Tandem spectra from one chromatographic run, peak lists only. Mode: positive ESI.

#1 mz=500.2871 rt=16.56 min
strong (>30%): 147.0439
medium (5-30%): 131.0860 148.0446 255.2104
weak (<5%): 119.0469

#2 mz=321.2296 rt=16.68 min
strong (>30%): 81.0694 83.0486 93.0699 95.0860 105.0704 107.0842 109.1019 119.0849 121.1016 123.1164 131.0848 133.1010 135.1158 145.1010 147.1164 149.1308 161.1309 201.1638

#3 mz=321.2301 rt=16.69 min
strong (>30%): 81.0695 83.0487 93.0695 95.0852 105.0691 107.0851 109.1002 119.0848 121.1005 123.1158 133.1004 135.1166 145.1002 149.1317 161.1317 201.1625
medium (5-30%): 147.1157 159.1157

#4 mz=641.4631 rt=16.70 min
strong (>30%): 303.2318 321.2421
medium (5-30%): 201.1635 267.2113 285.2201 286.2254 304.2336 322.2473

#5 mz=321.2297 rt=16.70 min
strong (>30%): 81.0692 93.0697 95.0850 105.0692 107.0854 109.1008 119.0854 121.1007 123.1162 133.0998 135.1167 145.1014 159.1165 161.1314 201.1633
medium (5-30%): 83.0489 131.0854 147.1158

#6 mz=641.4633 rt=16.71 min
strong (>30%): 303.2312 321.2415
medium (5-30%): 201.1636 267.2095 285.2207 286.2258 304.2345 322.2465

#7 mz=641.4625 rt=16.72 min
strong (>30%): 303.2311 321.2417
medium (5-30%): 201.1632 267.2105 285.2203 286.2244 304.2349 322.2458

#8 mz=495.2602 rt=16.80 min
strong (>30%): 177.0556
medium (5-30%): 104.1061 131.0811 178.0583 184.0739 255.1997
weak (<5%): 83.0873 149.1206 213.1770

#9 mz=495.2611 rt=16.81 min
strong (>30%): 177.0558 184.0685
medium (5-30%): 69.0705 104.1060 131.0853 145.0287 145.1053 178.0598 185.1317
weak (<5%): 124.9940 135.1284 189.0884 195.0829 284.2158 285.2029

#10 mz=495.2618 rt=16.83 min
strong (>30%): 177.0536
medium (5-30%): 104.1099 131.0859 145.0290 173.1316 178.0582 184.0743 189.0900 195.0705
weak (<5%): 149.0568

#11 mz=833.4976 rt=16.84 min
strong (>30%): 177.0545
medium (5-30%): 178.0587 285.2251 301.2135 303.2311 304.2354 321.2422 322.2446 495.2670

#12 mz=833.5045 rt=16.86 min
strong (>30%): 177.0537 303.2335
medium (5-30%): 178.0582 285.2212 304.2340 321.2438 495.2683
weak (<5%): 255.2065 301.2071 322.2527

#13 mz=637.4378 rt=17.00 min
strong (>30%): 255.2073 273.2206 301.2142 303.2292 319.2267
medium (5-30%): 117.0690 135.1137 189.1300 189.1701 229.1605 245.2268 274.2256 285.2262 302.2137 304.2320 320.2259 321.2427 322.2470

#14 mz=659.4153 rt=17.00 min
strong (>30%): 341.2079
medium (5-30%): 145.0831 301.2312 303.2299 338.1961 338.2623 339.2009 342.2071 343.2217 359.3750
weak (<5%): 178.1156 321.2553 494.2100

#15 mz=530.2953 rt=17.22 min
strong (>30%): 177.0553
medium (5-30%): 145.0378 145.0969 159.1282 178.0578 195.0709 255.2104 256.2204

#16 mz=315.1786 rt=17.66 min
strong (>30%): 109.1002
medium (5-30%): 67.0530 81.0675 107.0816 110.1042 121.0961 151.0764 159.0731 161.0891 185.1317 207.1032 219.1223 229.1178 231.0934 231.1463 245.1198 253.1853 287.1949

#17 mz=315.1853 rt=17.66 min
strong (>30%): 109.1014
medium (5-30%): 67.0536 81.0705 110.1028 191.0737 207.1004 216.0825 259.1587
weak (<5%): 159.1405 189.1611

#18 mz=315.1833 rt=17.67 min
strong (>30%): 109.1005
medium (5-30%): 67.0548 81.0678 110.1042 189.0887 189.1201 207.1017 231.1115
weak (<5%): 65.0402 82.0694 215.0964

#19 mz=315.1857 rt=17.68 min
strong (>30%): 109.1006
medium (5-30%): 67.0553 81.0681 110.1042 189.0910 207.1000
weak (<5%): 229.1145 231.1034

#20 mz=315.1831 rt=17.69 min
strong (>30%): 109.1003
medium (5-30%): 67.0536 81.0693 101.0275 110.1049 189.0917 207.1006
weak (<5%): 69.0678

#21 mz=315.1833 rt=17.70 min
strong (>30%): 109.1012
medium (5-30%): 67.0536 81.0697 110.1031 189.0909 207.0997
weak (<5%): 231.0992

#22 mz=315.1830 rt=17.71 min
strong (>30%): 109.1007
medium (5-30%): 67.0534 81.0697 110.1042 207.1005
weak (<5%): 189.0887

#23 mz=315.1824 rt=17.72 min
strong (>30%): 109.1007
medium (5-30%): 67.0540 81.0689 110.1050 189.0893 207.0994 231.1083

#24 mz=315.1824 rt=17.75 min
strong (>30%): 109.1004
medium (5-30%): 67.0538 81.0688 110.1050 189.0906 207.0985

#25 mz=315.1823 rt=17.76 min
strong (>30%): 109.1006
medium (5-30%): 67.0538 81.0694 110.1050 189.0902 207.1013
weak (<5%): 231.0995

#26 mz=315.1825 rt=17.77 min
strong (>30%): 109.1010
medium (5-30%): 67.0537 81.0690 110.1032 189.0948 207.1005
weak (<5%): 231.0983

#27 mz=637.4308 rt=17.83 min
strong (>30%): 95.0860 105.0687 107.0847 137.0983 149.1447 161.1346 179.1360 201.1608 219.1703 229.1537 267.2094 271.2068 285.2233 289.2122 301.2543 303.2249 317.2122 321.2525

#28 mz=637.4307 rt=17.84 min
strong (>30%): 637.4384
medium (5-30%): 95.0837 135.1135 137.0979 145.1017 161.1313 179.1398 267.2018 285.2188 303.2346
weak (<5%): 81.0686 83.0842 133.1022 201.1747 290.2074 304.2360 317.2187 322.2481

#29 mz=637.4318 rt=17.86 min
strong (>30%): 637.4399
medium (5-30%): 95.0823 120.0891 145.1014 161.1309 187.1486 201.1659 267.2116 285.2202 303.2315
weak (<5%): 81.0703 82.0760 121.1069 149.1393 163.1454 165.0836 304.2296 619.4289

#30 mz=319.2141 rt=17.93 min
strong (>30%): 81.0691 105.0699 121.1003 161.1329
medium (5-30%): 79.0543 85.0643 93.0692 95.0858 107.0841 119.0827 122.1038 133.1024 135.1151 145.0999 159.1185 179.1426 199.1465 245.1805

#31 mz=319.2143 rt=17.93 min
strong (>30%): 81.0695 85.0651 105.0709 121.1012 161.1320
medium (5-30%): 69.0694 79.0545 93.0724 95.0848 107.0846 109.0997 119.0853 133.1004 145.1018 147.1151 159.1173 179.1390 199.1476

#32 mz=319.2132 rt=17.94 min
strong (>30%): 81.0694 105.0693 121.0994 161.1316
medium (5-30%): 79.0541 85.0643 91.0552 93.0687 95.0866 107.0838 109.1054 119.0853 133.0997 135.1160 145.0997 159.1161 179.1412 199.1456

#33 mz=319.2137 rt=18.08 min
strong (>30%): 81.0685 85.0627 93.0695 105.0709 119.0872 121.1023 161.1315
medium (5-30%): 79.0528 82.0738 95.0862 107.0825 109.0975 111.0777 135.1141 159.1161 179.1026 179.1409 199.1481

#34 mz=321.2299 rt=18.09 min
strong (>30%): 81.0694 85.0644 105.0689 107.0850 119.0854 121.0999 161.1320
medium (5-30%): 69.0693 79.0541 91.0533 93.0689 95.0863 123.1168 133.1006 135.1140 159.1157 179.1441 180.1391

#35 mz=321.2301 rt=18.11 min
strong (>30%): 81.0694 85.0637 105.0705 121.1006 161.1324
medium (5-30%): 79.0531 93.0717 95.0858 107.0857 109.1002 119.0846 122.1010 123.1151 133.1004 135.1160 159.1158 162.1350 179.1432

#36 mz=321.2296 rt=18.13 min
strong (>30%): 81.0691 85.0651 105.0697 121.0997 161.1320
medium (5-30%): 93.0692 95.0845 107.0861 119.0848 122.1058 123.1158 125.0941 133.1027 135.1166 147.1128 159.1164 162.1359 179.1418

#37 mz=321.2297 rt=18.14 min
strong (>30%): 81.0687 85.0645 105.0692 121.1007 161.1324
medium (5-30%): 69.0713 93.0695 95.0855 107.0844 109.1004 119.0864 133.0999 135.1155 149.1329 159.1143 162.1352 179.1044 179.1410

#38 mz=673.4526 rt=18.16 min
strong (>30%): 301.2155 319.2248
medium (5-30%): 255.2056 257.2253 273.2160 273.2590 283.1926 297.1753 302.2176 303.2365 304.2230 317.2077 320.2254 321.2381 337.2359 338.2333 355.2376 356.2464

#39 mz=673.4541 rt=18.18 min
strong (>30%): 301.2171 319.2278 337.2403
medium (5-30%): 107.0825 273.2202 283.2102 302.2225 303.2240 317.2168 319.3862 320.2301 338.2503 355.2518 356.2588
weak (<5%): 167.1037 179.1400 255.2111 321.2607

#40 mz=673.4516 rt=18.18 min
strong (>30%): 301.2133 319.2281
medium (5-30%): 85.0655 193.1213 199.1402 255.2082 273.2213 283.2106 302.2147 320.2317 337.2343 355.2456
weak (<5%): 121.1011 145.1082 257.2168 274.2157 303.2261 317.2052

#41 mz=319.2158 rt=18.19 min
strong (>30%): 81.0693 85.0649 93.0709 105.0702 121.1014 159.1165 161.1322
medium (5-30%): 79.0555 95.0862 107.0890 109.1006 119.0843 123.1160 133.1001 135.1170 147.1191 162.1322 179.1452

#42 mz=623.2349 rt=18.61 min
strong (>30%): 605.2341 606.2277
medium (5-30%): 285.2909 303.2878 545.2068 573.2029

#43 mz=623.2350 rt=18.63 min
strong (>30%): 605.2312 606.2367
medium (5-30%): 184.0853 465.3529 501.1932 545.2225 573.2295 574.1920 605.6954 607.2463

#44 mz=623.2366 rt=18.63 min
strong (>30%): 605.2430 606.2380
medium (5-30%): 253.1918 283.1678 537.0402 545.1996 546.2053 573.2067 573.2797 606.3071 607.2328

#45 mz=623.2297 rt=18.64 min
strong (>30%): 605.2333 606.2321
medium (5-30%): 256.2036 490.2485 545.2291 563.2441 574.2881 605.4327 606.3420 607.2421 607.2963

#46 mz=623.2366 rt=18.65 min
strong (>30%): 605.2407 606.2278
medium (5-30%): 545.2084 546.1859 563.2090 564.2195 573.2040 595.2470 606.3020 607.2422

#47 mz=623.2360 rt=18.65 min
strong (>30%): 605.2380
medium (5-30%): 83.0583 215.1689 266.2114 518.2289 545.2179 546.2327 573.2016 606.2405 607.2531 607.3960

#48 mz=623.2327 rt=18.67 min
strong (>30%): 605.2299 606.2510
medium (5-30%): 161.1223 185.1037 286.2297 545.2184 546.2175 573.1991

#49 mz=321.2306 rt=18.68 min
strong (>30%): 81.0683 85.0632 105.0678 121.1003 161.1317
medium (5-30%): 93.0693 95.0885 106.0714 107.0866 109.1030 119.0850 122.1043 123.1165 133.1007 135.1193 145.0988 162.1306 179.1450

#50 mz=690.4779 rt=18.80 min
strong (>30%): 637.4442 638.4493
medium (5-30%): 163.1248 193.1093 303.2263 304.2235 317.2033 318.2003 321.2353 321.2844 335.2227 351.2148 639.4483 656.4769
weak (<5%): 187.1436 217.1859 635.4738 653.5325

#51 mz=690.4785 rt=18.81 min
strong (>30%): 303.2310 637.4419 638.4503
medium (5-30%): 201.1632 271.1968 285.2276 299.1897 301.2221 304.2254 317.2126 321.2416 335.2166 351.2184 638.7678 639.4438 639.5400 655.4541
weak (<5%): 319.2458

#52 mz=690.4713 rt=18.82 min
strong (>30%): 637.4441 638.4492
medium (5-30%): 175.1516 285.2205 299.1922 301.2136 303.2257 304.2268 317.2124 319.2281 321.2413 321.2982 324.2252 333.2064 335.2334 351.2115 639.4371 656.4745

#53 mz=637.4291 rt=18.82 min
strong (>30%): 179.1427 303.2266
medium (5-30%): 121.0993 149.1280 159.1153 161.1310 163.1087 175.1488 177.1201 179.0570 195.1331 201.1654 203.1712 257.2292 267.2039 285.2234 286.2210 321.2427

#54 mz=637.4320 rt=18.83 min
strong (>30%): 161.1275 179.1388 201.1595 285.2220 303.2289 304.2360
medium (5-30%): 105.0681 109.1019 137.0936 149.0986 149.1473 163.1094 267.2271 269.1690 281.1835 286.2328 297.2104 335.2043

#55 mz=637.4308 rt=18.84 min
strong (>30%): 637.4386
medium (5-30%): 107.0844 109.1038 121.1052 135.1140 161.1291 179.1422 201.1608 211.1438 267.2043 271.2190 285.2246 301.2068 302.2192 303.2343 317.2043
weak (<5%): 169.0958 203.1586

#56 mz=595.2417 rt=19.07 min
strong (>30%): 123.1130 213.1597 231.1694 241.1552 259.1692 273.2203 274.2253 301.2176 319.2138
medium (5-30%): 119.0828 161.1348 189.1588 199.1429 255.2125 275.2379 277.1807 302.2271 320.2269

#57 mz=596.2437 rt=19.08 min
strong (>30%): 245.2233 255.2150 273.2215 301.2104 319.2262 596.2427
medium (5-30%): 95.0907 105.0689 115.0373 145.1102 177.1295 189.0928 213.1641 231.1848 259.1659 277.1750 319.2857 535.2285

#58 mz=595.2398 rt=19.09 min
strong (>30%): 105.0681 109.1085 213.1574 231.1740 255.2138 259.1724 273.2189 301.2130 302.2181 319.2259 320.2269 584.3242
medium (5-30%): 81.0717 119.0839 163.1474 217.1473 241.1774 245.2071

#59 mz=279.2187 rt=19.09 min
strong (>30%): 67.0552 81.0689 95.0848
medium (5-30%): 69.0694 82.0710 93.0710 107.0870 109.1008 119.0852 121.1005 123.1206 135.1177 149.1319 162.1439
weak (<5%): 65.0588 105.0788 110.1007 137.1272

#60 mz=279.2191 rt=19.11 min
strong (>30%): 67.0532 81.0695 95.0863 109.1013
medium (5-30%): 65.0377 69.0690 79.0531 82.0706 83.0826 93.0699 96.0845 105.0671 107.0838 119.0799 121.0991 123.1173 148.0781 185.1381

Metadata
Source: Eremophila linsmithii
Instrument: micrOTOF-Q II
Study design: Leaf extracts of 291 species and subspecies of the plant tribe Myoporeae, mainly Eremophila, were profiled by untargeted LC-MS/MS to build a molecular network of chemical diversity. Samples are grouped by phylogenetic clade, leaf traits, pollination, distribution and traditional use. Pooled QC samples are included.
Preparation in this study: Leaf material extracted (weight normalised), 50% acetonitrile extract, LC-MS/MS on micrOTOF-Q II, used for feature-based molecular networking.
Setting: eremean
Phylogenetic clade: h11
Material: leaf extract
Data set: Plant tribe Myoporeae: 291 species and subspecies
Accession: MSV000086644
